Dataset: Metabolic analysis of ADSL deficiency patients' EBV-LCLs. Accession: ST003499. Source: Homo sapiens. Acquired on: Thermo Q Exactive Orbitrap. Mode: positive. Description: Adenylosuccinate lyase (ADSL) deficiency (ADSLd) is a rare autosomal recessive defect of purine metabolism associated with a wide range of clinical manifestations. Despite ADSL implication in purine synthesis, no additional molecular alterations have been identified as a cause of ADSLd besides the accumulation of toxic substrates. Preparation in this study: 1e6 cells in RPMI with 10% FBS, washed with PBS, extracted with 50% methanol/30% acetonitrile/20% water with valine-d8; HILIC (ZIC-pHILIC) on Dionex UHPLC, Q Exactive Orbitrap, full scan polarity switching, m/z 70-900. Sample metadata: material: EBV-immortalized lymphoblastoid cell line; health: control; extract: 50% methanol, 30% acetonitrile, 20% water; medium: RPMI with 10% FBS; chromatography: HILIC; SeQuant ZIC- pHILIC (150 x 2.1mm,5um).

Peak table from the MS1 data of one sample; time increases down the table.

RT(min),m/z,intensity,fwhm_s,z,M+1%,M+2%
19.05,167.082,9.1e4,18,-,-,-
19.07,139.050,1.3e5,107,-,-,-
19.11,350.987,1.3e5,107,-,-,-
19.11,186.124,8.6e4,116,-,-,-
19.11,212.064,8.3e4,50,-,-,-
19.13,98.984,4.0e5,11,-,-,-
19.13,149.117,2.2e5,448,-,-,-
19.13,710.078,1.9e5,45,-,-,-
19.13,709.935,1.9e5,18,-,-,-
19.13,87.092,1.5e5,105,-,-,-
19.13,111.067,1.2e5,65,-,-,-
19.15,710.221,1.1e5,36,-,-,-
19.15,292.908,8.9e4,314,-,-,-
19.17,827.921,9.2e4,42,-,-,-
19.20,235.137,8.1e4,165,-,-,-
19.26,242.914,9.2e4,207,-,-,-
19.30,140.021,1.2e5,185,-,-,-
19.32,709.790,1.4e5,18,-,-,-
19.32,182.081,9.3e4,125,-,-,-
19.41,827.921,1.0e5,22,2,75,-
19.43,98.984,4.1e5,15,-,-,-
19.45,167.082,8.4e4,19,-,-,-
19.58,98.984,4.0e5,10,-,-,-
19.58,147.076,1.0e5,119,-,-,-
19.60,190.127,1.2e5,130,-,-,-
19.64,252.144,2.3e5,291,-,-,-
19.64,343.145,8.9e4,28,-,-,-
19.64,520.333,8.3e4,180,-,-,-
19.66,329.012,1.6e5,11,-,-,-
19.69,180.045,7.9e5,213,-,-,-
19.69,166.065,1.2e5,97,-,-,-
19.69,173.081,1.2e5,85,-,-,-
19.71,189.123,1.1e6,288,-,-,-
19.73,98.984,4.0e5,10,-,-,-
19.73,212.081,8.4e4,38,-,-,-
19.79,167.082,8.8e4,37,-,-,-
19.81,828.258,1.0e5,18,-,-,-
19.90,98.984,4.1e5,11,-,-,-
19.90,203.956,2.0e5,249,-,-,-
19.92,164.930,2.1e5,278,-,-,-
19.94,212.065,8.5e4,35,-,-,-
19.98,124.041,8.5e4,106,-,-,-
20.03,140.068,8.8e4,74,-,-,-
20.07,827.921,8.4e4,20,-,-,-
20.09,123.040,6.6e5,162,-,-,-
20.11,164.067,7.1e5,172,-,-,-
20.11,710.221,1.1e5,35,-,-,-
20.11,152.128,1.0e5,215,-,-,-
20.13,143.040,3.9e5,162,-,-,-
20.18,162.929,1.8e5,166,-,-,-
20.28,141.051,2.2e5,157,-,-,-
20.28,275.104,1.8e5,69,-,-,-
20.37,164.981,9.3e4,135,-,-,-
20.37,212.077,8.6e4,60,-,-,-
20.41,157.029,2.4e5,158,-,-,-
20.47,97.991,9.1e5,174,-,-,-
20.47,216.066,6.0e5,103,-,-,-
20.47,202.922,5.0e5,268,-,-,-
20.47,136.950,1.7e5,158,-,-,-
20.50,445.165,2.7e5,60,-,-,-
20.54,124.041,9.0e4,48,-,-,-
20.54,231.134,8.1e4,130,-,-,-
20.58,118.090,1.2e5,20,-,-,-
20.58,180.964,9.4e4,129,-,-,-
20.58,139.050,9.1e4,10,-,-,-
20.60,140.972,1.3e5,151,-,-,-
20.64,182.024,1.2e5,97,-,-,-
20.67,315.158,1.2e5,52,-,-,-
20.67,306.254,1.2e5,191,-,-,-
20.71,236.113,1.7e5,196,-,-,-
20.71,119.040,1.5e5,124,-,-,-
20.73,193.095,5.4e5,29,1,10,-
20.73,212.085,2.4e5,199,-,-,-
20.75,162.984,1.4e5,172,-,-,-
20.75,118.089,9.0e4,6,-,-,-
20.77,116.002,9.5e4,157,-,-,-
20.86,180.159,1.9e5,483,-,-,-
20.86,125.038,1.1e5,151,-,-,-
20.86,165.068,9.5e4,152,-,-,-
20.88,186.944,1.5e5,156,-,-,-
20.94,212.087,2.5e5,152,-,-,-
20.96,98.984,4.1e5,38,-,-,-
21.00,215.164,9.8e4,236,-,-,-
21.03,134.081,1.5e5,214,-,-,-
21.03,215.094,1.1e5,114,-,-,-
21.03,212.081,9.5e4,59,-,-,-
21.03,168.069,8.4e4,32,-,-,-
21.03,212.109,8.2e4,130,-,-,-
21.05,98.984,4.7e5,5,-,-,-
21.05,196.080,1.6e5,177,-,-,-
21.05,139.050,1.3e5,23,-,-,-
21.05,96.044,8.2e4,14,-,-,-
21.07,267.159,1.3e5,47,-,-,-
21.07,212.064,1.1e5,51,-,-,-
21.09,195.088,2.6e5,211,-,-,-
21.09,212.106,2.2e5,231,-,-,-
21.09,212.104,1.8e5,110,-,-,-
21.09,265.143,1.0e5,53,-,-,-
21.09,209.117,8.3e4,33,-,-,-
21.11,213.094,1.8e5,194,-,-,-
